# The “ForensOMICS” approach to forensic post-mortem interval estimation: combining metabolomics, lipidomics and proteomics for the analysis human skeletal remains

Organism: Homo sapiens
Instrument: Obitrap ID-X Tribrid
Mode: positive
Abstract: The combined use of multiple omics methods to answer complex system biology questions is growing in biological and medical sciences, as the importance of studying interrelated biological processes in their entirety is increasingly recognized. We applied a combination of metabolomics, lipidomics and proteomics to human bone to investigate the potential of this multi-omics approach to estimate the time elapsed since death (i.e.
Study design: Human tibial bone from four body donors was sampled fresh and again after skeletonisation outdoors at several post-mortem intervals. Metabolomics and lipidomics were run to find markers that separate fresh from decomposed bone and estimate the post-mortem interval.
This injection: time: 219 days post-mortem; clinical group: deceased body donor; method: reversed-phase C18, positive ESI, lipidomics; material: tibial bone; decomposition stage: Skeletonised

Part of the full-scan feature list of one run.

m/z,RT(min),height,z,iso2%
528.4390,4.66,2.8e5,-,-
700.5588,4.66,2.8e5,-,-
492.8669,4.66,2.7e5,-,-
497.4262,4.66,2.7e5,-,-
586.4519,4.66,2.7e5,-,-
650.5142,4.66,2.6e5,-,-
572.9349,4.66,2.6e5,-,-
661.5285,4.66,2.4e5,-,-
966.6978,4.66,2.3e5,-,-
438.3959,4.66,2.0e5,-,-
602.9459,4.66,1.9e5,-,-
378.3224,4.66,1.9e5,-,-
1019.6807,4.72,7.5e5,1,28
901.6276,4.72,4.3e5,-,-
612.1652,4.73,4.8e5,1,36
702.5027,4.73,3.2e5,-,-
1064.7379,4.75,7.9e5,1,23
1090.7547,4.75,4.7e5,1,23
516.4791,4.78,5.1e5,1,-
1045.6964,4.78,4.4e5,1,36
522.4899,4.79,2.1e5,-,-
429.3203,4.79,2.1e5,-,-
1084.7656,4.80,7.9e5,1,32
1106.7475,4.80,6.9e5,1,29
531.3884,4.80,5.5e5,-,-
487.3625,4.80,5.5e5,-,-
619.4409,4.80,5.1e5,-,-
575.4145,4.80,5.0e5,-,-
443.3371,4.80,4.4e5,-,-
561.3987,4.80,4.0e5,-,-
517.3727,4.80,3.8e5,-,-
663.4660,4.80,3.2e5,-,-
473.3465,4.80,3.1e5,-,-
590.4830,4.80,3.1e5,1,-
605.4252,4.80,3.0e5,-,-
1013.6998,4.80,2.3e5,1,-
1053.6597,4.80,2.2e5,1,-
516.4063,4.80,2.1e5,-,-
707.4932,4.84,2.7e5,-,-
1129.8235,4.85,7.8e5,1,36
510.4898,4.86,2.4e5,-,-
712.5115,4.87,1.0e6,1,-
550.4635,4.87,1.0e6,1,-
1067.6803,4.87,9.9e5,1,19
1089.6634,4.87,9.9e5,1,23
536.5054,4.87,8.1e5,1,-
1115.6793,4.87,7.0e5,1,17
1138.7554,4.87,6.4e5,1,-
1112.7387,4.87,5.3e5,1,25
902.1292,4.87,5.3e5,1,-
772.6162,4.87,5.3e5,-,-
738.6119,4.87,5.1e5,1,-
1093.6968,4.87,4.9e5,1,-
880.6172,4.87,4.5e5,-,-
472.4167,4.87,4.5e5,1,-
778.6438,4.87,4.2e5,1,-
788.6116,4.87,3.9e5,-,-
923.6408,4.87,3.8e5,1,-
945.6535,4.87,3.7e5,-,-
719.5702,4.87,3.3e5,-,-
1155.8394,4.87,3.3e5,1,-
805.5736,4.87,3.3e5,1,-
786.6264,4.87,3.1e5,1,-
642.4807,4.87,3.1e5,-,-
680.8081,4.87,3.0e5,-,-
562.4032,4.87,2.9e5,-,-
492.8674,4.87,2.4e5,-,-
750.6121,4.87,2.3e5,1,-
1097.7981,4.87,2.3e5,-,-
530.4333,4.87,2.2e5,-,-
859.1055,4.87,2.1e5,-,-
691.5397,4.87,2.0e5,-,-
752.5187,4.87,2.0e5,-,-
558.4497,4.87,2.0e5,-,-
708.4922,4.87,1.8e5,-,-
431.3537,4.92,6.0e5,-,-
490.4637,4.93,2.1e5,-,-
736.5969,4.95,3.1e5,1,-
1059.7122,4.95,7.0e5,1,21
1055.6788,4.95,5.1e5,1,-
1096.7953,4.95,3.9e5,-,-
460.3627,4.95,3.4e5,-,-
1104.7703,4.95,2.9e5,1,-
1081.6948,4.95,2.7e5,-,-
642.5168,4.95,2.4e5,-,-
591.4541,4.95,2.3e5,-,-
744.5619,4.95,2.2e5,1,-
482.4587,4.95,2.2e5,-,-
651.4865,4.95,2.2e5,2,-
508.4378,4.95,1.9e5,-,-
946.6570,4.95,1.8e5,-,-
630.4780,4.95,1.8e5,-,-
1078.7547,4.96,4.2e5,1,-
1046.6823,4.96,2.5e5,1,-
636.4477,4.98,3.6e5,-,-
1090.7356,4.98,2.0e5,1,-
1045.6776,4.99,3.7e5,-,-
1019.6611,5.00,2.3e5,1,-
509.4588,5.01,1.9e5,-,-
448.8411,5.03,1.8e5,-,-
589.5681,5.06,2.0e5,-,-
1036.7735,5.07,9.0e5,1,26
879.6135,5.07,8.6e5,-,-
554.4640,5.07,8.3e5,1,-
607.0968,5.07,8.0e5,-,-
747.5687,5.07,7.7e5,-,-
480.3911,5.07,7.2e5,1,-
598.4894,5.07,7.2e5,1,-
1008.7416,5.07,6.6e5,-,-
673.4962,5.07,6.4e5,-,-
614.4497,5.07,5.3e5,-,-
772.6161,5.07,5.3e5,-,-
949.7244,5.07,5.3e5,-,-
620.4391,5.07,5.2e5,1,-
583.4114,5.07,5.2e5,-,-
866.1004,5.07,5.2e5,2,-
436.4014,5.07,5.2e5,-,-
554.4275,5.07,5.2e5,-,-
568.4028,5.07,5.0e5,-,-
924.1417,5.07,5.0e5,-,-
480.4276,5.07,5.0e5,-,-
553.7266,5.07,4.8e5,-,-
1081.8029,5.07,4.6e5,-,-
861.6718,5.07,4.6e5,-,-
598.4545,5.07,4.5e5,-,-
524.4170,5.07,4.3e5,-,-
1096.7950,5.07,4.1e5,1,-
815.0793,5.07,4.1e5,-,-
760.5803,5.07,4.1e5,1,-
905.6982,5.07,4.1e5,-,-
837.0929,5.07,4.0e5,-,-
765.6298,5.07,4.0e5,-,-
392.3753,5.07,3.9e5,-,-
539.7203,5.07,3.8e5,-,-
524.4537,5.07,3.8e5,-,-
637.1160,5.07,3.7e5,-,-
651.4858,5.07,3.6e5,-,-
757.0376,5.07,3.6e5,-,-
739.5380,5.07,3.6e5,2,-
646.9719,5.07,3.5e5,-,-
660.5183,5.07,3.4e5,-,-
627.1036,5.07,3.4e5,-,-
695.5126,5.07,3.3e5,-,-
471.4537,5.07,3.3e5,-,-
805.5745,5.07,3.2e5,-,-
665.7986,5.07,3.1e5,-,-
835.6219,5.07,3.1e5,-,-
717.5574,5.07,2.9e5,-,-
612.5056,5.07,2.9e5,-,-
568.4431,5.07,2.9e5,-,-
990.1823,5.07,2.7e5,-,-
686.5073,5.07,2.7e5,-,-
700.5583,5.07,2.7e5,-,-
966.6973,5.07,2.6e5,-,-
932.1379,5.07,2.5e5,-,-
789.6151,5.07,2.5e5,-,-
612.4700,5.07,2.4e5,-,-
444.3342,5.07,2.4e5,-,-
642.1139,5.07,2.4e5,-,-
1141.8240,5.07,2.3e5,-,-
520.3341,5.07,2.3e5,-,-
980.7141,5.07,2.2e5,-,-
859.1052,5.07,2.2e5,-,-
372.2609,5.07,2.2e5,-,-
533.3891,5.07,2.1e5,-,-
745.5878,5.07,2.1e5,-,-
967.6656,5.07,2.1e5,-,-
674.0006,5.07,2.0e5,-,-
602.4759,5.07,2.0e5,-,-
534.4901,5.07,1.9e5,-,-
487.3623,5.07,1.9e5,-,-
790.5530,5.07,1.9e5,-,-
848.6337,5.07,1.9e5,-,-
686.5430,5.07,1.9e5,-,-
833.6413,5.07,1.8e5,-,-
887.6112,5.09,3.2e5,-,-
622.5420,5.10,6.1e5,1,-
594.5108,5.10,2.0e5,1,-
1081.6967,5.17,7.3e5,1,30
707.5702,5.17,6.1e5,1,-
724.5967,5.17,4.4e5,1,-
880.6161,5.17,3.3e5,-,-
1107.7128,5.17,3.1e5,1,38
518.4222,5.18,4.1e5,1,-
1126.7546,5.18,4.0e5,1,-
1103.6789,5.18,3.5e5,1,-
755.5686,5.18,3.2e5,1,-
806.6754,5.18,3.1e5,1,-
367.4066,5.18,2.6e5,-,-
1022.7602,5.22,2.7e5,1,-
1005.7342,5.24,1.0e6,1,26
1050.7923,5.24,7.7e5,1,-
1027.7161,5.24,6.3e5,1,27
1080.8002,5.24,5.7e5,-,-
625.5168,5.24,3.0e5,-,-
626.5198,5.24,2.2e5,-,-
641.5470,5.24,2.1e5,-,-
877.2643,5.24,1.9e5,-,-
670.2437,5.28,8.2e5,1,40
979.7188,5.28,7.4e5,1,21
1047.7121,5.28,4.0e5,1,27
551.4224,5.28,3.6e5,1,-
698.2751,5.28,3.3e5,1,44
579.4537,5.28,3.1e5,1,-
519.7128,5.28,2.3e5,-,-
514.4243,5.28,1.9e5,-,-
1092.7693,5.28,1.8e5,-,-
1024.7755,5.29,5.6e5,1,23
1001.7009,5.29,4.0e5,1,-
556.3778,5.29,2.6e5,-,-
1093.7735,5.29,2.3e5,-,-
1098.7850,5.29,2.0e5,-,-
924.6438,5.29,2.0e5,-,-
384.2974,5.31,2.0e5,-,-
1033.6776,5.34,4.1e5,1,-
419.3537,5.34,3.6e5,-,-
1078.7339,5.34,2.8e5,1,-
910.1261,5.34,2.5e5,-,-
461.3654,5.34,1.9e5,-,-
1019.6603,5.34,1.8e5,-,-
801.0636,5.34,1.8e5,-,-
804.6592,5.35,5.6e5,1,-
901.6267,5.35,5.2e5,-,-
1124.8255,5.35,5.2e5,-,-
554.4640,5.35,5.2e5,1,-
1168.8514,5.35,5.1e5,1,-
964.7154,5.35,4.3e5,-,-
1140.8213,5.35,4.0e5,-,-
717.5229,5.35,3.9e5,1,-
638.9744,5.35,3.9e5,-,-
467.4151,5.35,3.5e5,-,-
761.5487,5.35,3.4e5,-,-
541.4518,5.35,3.3e5,-,-
593.0901,5.35,3.3e5,-,-
511.4414,5.35,3.2e5,-,-
524.4535,5.35,3.0e5,-,-
666.1332,5.35,2.9e5,-,-
392.3388,5.35,2.9e5,-,-
744.5830,5.35,2.9e5,1,-
612.4288,5.35,2.8e5,-,-
629.5044,5.35,2.7e5,-,-
568.4796,5.35,2.6e5,-,-
583.5209,5.35,2.6e5,-,-
531.3884,5.35,2.6e5,-,-
1184.8471,5.35,2.6e5,-,-
945.6533,5.35,2.5e5,-,-
594.9484,5.35,2.4e5,-,-
607.4587,5.35,2.3e5,-,-
651.4856,5.35,2.2e5,-,-
835.6213,5.35,2.2e5,-,-
487.3623,5.35,2.1e5,-,-
827.5893,5.35,1.9e5,-,-
562.5206,5.36,3.9e5,-,-
822.5749,5.36,3.3e5,-,-
525.0441,5.36,3.1e5,-,-
738.6122,5.37,8.5e5,1,-
721.5856,5.38,8.4e5,1,-
636.4474,5.42,4.9e5,-,-
698.5702,5.42,3.5e5,1,-
768.6486,5.42,2.9e5,-,-
613.0973,5.42,2.1e5,-,-
749.5412,5.42,1.9e5,-,-
738.5302,5.42,1.9e5,-,-
714.2156,5.43,1.0e6,1,46
701.5611,5.43,7.3e5,1,-
769.5838,5.43,3.9e5,1,-
524.7103,5.43,3.5e5,-,-
820.6902,5.43,3.4e5,1,-
740.5036,5.44,3.8e5,-,-
731.5396,5.44,2.1e5,-,-
604.5065,5.48,7.8e5,1,-
705.5557,5.48,4.3e5,1,-
865.5978,5.48,4.2e5,-,-
1095.7123,5.48,4.2e5,1,-
627.1040,5.48,2.5e5,-,-
562.4844,5.48,2.2e5,1,-
744.6524,5.48,2.0e5,1,-
727.5303,5.48,2.0e5,-,-
915.7435,5.51,2.0e5,-,-
469.3656,5.54,6.0e5,-,-
641.5479,5.56,9.1e5,1,-
688.1829,5.56,7.0e5,1,20
818.6749,5.56,5.8e5,1,-
562.5210,5.56,4.0e5,-,-
790.6432,5.57,2.9e5,1,-
470.3701,5.57,2.2e5,-,-
519.4539,5.57,1.9e5,-,-
906.7566,5.59,6.7e5,1,-
505.4466,5.59,3.8e5,-,-
626.2173,5.62,4.3e5,1,40
383.3329,5.66,8.7e5,1,-
506.4585,5.67,3.4e5,1,-
576.4671,5.68,4.8e5,1,-
531.4096,5.68,3.9e5,1,-
524.4698,5.68,2.1e5,-,-
575.4148,5.68,2.0e5,-,-
381.3171,5.73,2.1e5,-,-
470.3524,5.74,4.5e5,-,-
406.3544,5.74,1.9e5,-,-
544.4953,5.75,3.6e5,1,-
622.7749,5.75,2.5e5,-,-
806.5765,5.75,2.3e5,-,-
525.0452,5.75,2.3e5,-,-
653.5125,5.78,4.1e5,1,-
668.4843,5.79,9.4e5,-,-
821.5724,5.79,8.8e5,2,-
901.6274,5.79,7.1e5,1,-
844.0870,5.79,6.6e5,-,-
858.6043,5.79,6.4e5,-,-
436.3653,5.79,6.3e5,1,-
638.9752,5.79,6.2e5,-,-
880.6177,5.79,5.4e5,-,-
593.0906,5.79,5.4e5,-,-
728.5905,5.79,5.4e5,-,-
539.3860,5.79,4.8e5,-,-
492.3656,5.79,4.2e5,-,-
489.3960,5.79,3.8e5,1,-
660.5196,5.79,3.7e5,-,-
598.4210,5.79,3.6e5,-,-
668.9857,5.79,3.4e5,-,-
877.6669,5.79,3.4e5,-,-
666.1336,5.79,3.4e5,-,-
680.8087,5.79,3.2e5,3,-
583.7465,5.79,3.1e5,-,-
627.4389,5.79,2.7e5,-,-
674.0006,5.79,2.4e5,2,-
804.5695,5.79,2.3e5,-,-
931.6388,5.79,2.3e5,-,-
597.5207,5.79,2.2e5,-,-
708.4906,5.79,2.2e5,-,-
461.3654,5.79,2.0e5,-,-
642.1141,5.79,2.0e5,-,-
504.7038,5.79,2.0e5,-,-
514.8796,5.79,1.9e5,-,-
580.9326,5.79,1.9e5,-,-
806.0793,5.79,1.9e5,-,-
688.4926,5.80,9.2e5,-,-
554.0611,5.80,5.1e5,-,-
422.3501,5.80,4.0e5,-,-
945.6540,5.80,3.4e5,-,-
924.6447,5.80,2.9e5,-,-
909.6256,5.80,2.3e5,-,-
469.8647,5.80,2.3e5,-,-
510.4385,5.86,1.0e6,-,-
563.4049,5.86,1.0e6,-,-
548.3951,5.86,9.9e5,-,-
628.4651,5.86,8.7e5,1,23
607.0971,5.86,8.7e5,-,-
602.4446,5.86,8.1e5,-,-
756.5369,5.86,7.6e5,-,-
534.3892,5.86,6.2e5,-,-
570.4220,5.86,5.9e5,-,-
553.7269,5.86,5.7e5,-,-
558.4189,5.86,5.6e5,-,-
882.6168,5.86,5.1e5,1,-
1052.7691,5.86,4.9e5,-,-
598.0878,5.86,4.8e5,-,-
673.4968,5.86,4.6e5,-,-
510.4020,5.86,4.5e5,1,-
448.3395,5.86,4.5e5,-,-
651.4868,5.86,4.4e5,-,-
436.4016,5.86,4.1e5,-,-
646.9726,5.86,4.1e5,-,-
627.1040,5.86,4.0e5,-,-
844.5885,5.86,4.0e5,-,-
585.4430,5.86,3.7e5,-,-
665.7989,5.86,3.4e5,-,-
761.5492,5.86,3.3e5,-,-
695.5124,5.86,3.3e5,-,-
805.5755,5.86,3.3e5,-,-
779.0515,5.86,2.9e5,-,-
484.4140,5.86,2.9e5,-,-
607.4597,5.86,2.8e5,-,-
705.5160,5.86,2.6e5,-,-
602.9457,5.86,2.5e5,-,-
656.7899,5.86,2.3e5,-,-
967.6665,5.86,2.2e5,-,-
729.5941,5.86,2.0e5,-,-
477.3957,5.86,2.0e5,-,-
499.3745,5.86,1.8e5,-,-
504.3694,5.87,1.9e5,-,-
555.4679,5.87,1.8e5,-,-
843.5851,5.90,7.2e5,-,-
708.5435,5.90,4.5e5,1,-
782.5716,5.90,4.4e5,1,26
480.3914,5.90,4.0e5,-,-
583.7462,5.90,3.0e5,-,-
568.4434,5.90,2.8e5,-,-
946.6568,5.90,2.6e5,-,-
821.6069,5.90,2.4e5,-,-
463.3449,5.90,2.3e5,-,-
1069.6938,5.90,2.2e5,-,-
641.7796,5.90,2.1e5,-,-
848.6332,5.90,2.1e5,-,-
762.0536,5.90,2.1e5,-,-
378.3224,5.90,2.1e5,-,-
1047.7125,5.91,3.6e5,1,-
630.5124,5.94,2.1e5,-,-
609.4891,5.96,2.3e5,1,-
535.9036,5.97,8.1e5,-,-
